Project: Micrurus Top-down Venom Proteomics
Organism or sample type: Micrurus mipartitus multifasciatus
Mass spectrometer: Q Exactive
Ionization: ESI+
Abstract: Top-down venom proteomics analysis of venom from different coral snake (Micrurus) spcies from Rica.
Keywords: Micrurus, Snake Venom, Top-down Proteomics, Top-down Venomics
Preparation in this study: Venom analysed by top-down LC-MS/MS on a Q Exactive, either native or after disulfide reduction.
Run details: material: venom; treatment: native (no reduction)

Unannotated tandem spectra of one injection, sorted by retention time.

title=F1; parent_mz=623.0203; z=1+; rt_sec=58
449.005 [10.0]
431.998 [7.6]
430.995 [100.0]
429.998 [11.9]
412.984 [32.9]
345.061 [6.5]
327.049 [5.8]
319.064 [64.5]
292.999 [39.9]
292.002 [4.9]
274.988 [81.5]
273.992 [11.6]
256.978 [12.6]
249.009 [6.4]
248.992 [10.1]
230.999 [10.2]
230.982 [15.3]
212.971 [4.3]
205.002 [6.1]
186.992 [6.3]
136.993 [7.2]
118.982 [4.7]
//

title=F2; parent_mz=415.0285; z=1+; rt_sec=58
397.019 [27.1]
379.009 [4.1]
355.009 [6.4]
325.034 [7.3]
311.018 [23.3]
293.007 [5.7]
241.013 [79.3]
240.017 [9.8]
215.017 [9.6]
197.006 [13.8]
169.011 [100.0]
154.995 [13.1]
125.021 [4.4]
//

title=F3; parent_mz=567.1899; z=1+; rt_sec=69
393.035 [15.9]
351.024 [16.7]
333.013 [19.2]
291.002 [35.2]
272.992 [42.7]
254.996 [12.1]
248.992 [13.6]
247.013 [6.5]
243.073 [14.0]
229.002 [12.8]
205.002 [21.0]
203.023 [11.7]
186.992 [15.5]
185.012 [7.0]
177.007 [12.5]
175.028 [7.2]
161.012 [22.8]
154.969 [6.6]
152.057 [100.0]
134.997 [17.9]
128.046 [6.8]
116.986 [7.4]
//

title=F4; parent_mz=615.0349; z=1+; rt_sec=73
423.008 [36.5]
404.998 [54.9]
342.998 [13.3]
317.018 [6.5]
283.070 [14.6]
267.002 [36.5]
255.018 [5.5]
248.992 [43.4]
229.039 [8.0]
223.013 [49.8]
215.016 [25.3]
205.002 [63.8]
203.023 [6.4]
186.992 [20.2]
179.023 [14.9]
177.007 [5.4]
162.992 [6.0]
161.012 [100.0]
143.002 [17.6]
134.997 [22.9]
116.986 [7.2]
56.965 [5.8]
//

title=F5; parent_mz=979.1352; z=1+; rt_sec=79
510.049 [8.2]
509.046 [100.0]
491.035 [7.9]
447.045 [8.6]
377.040 [6.1]
353.040 [46.4]
335.029 [46.8]
317.018 [6.1]
291.039 [34.0]
273.028 [7.8]
247.049 [29.0]
221.034 [19.5]
219.054 [14.3]
203.023 [15.2]
197.033 [29.9]
185.012 [5.7]
179.023 [79.8]
173.012 [7.3]
161.012 [13.5]
134.997 [12.3]
116.986 [10.0]
98.975 [5.8]
//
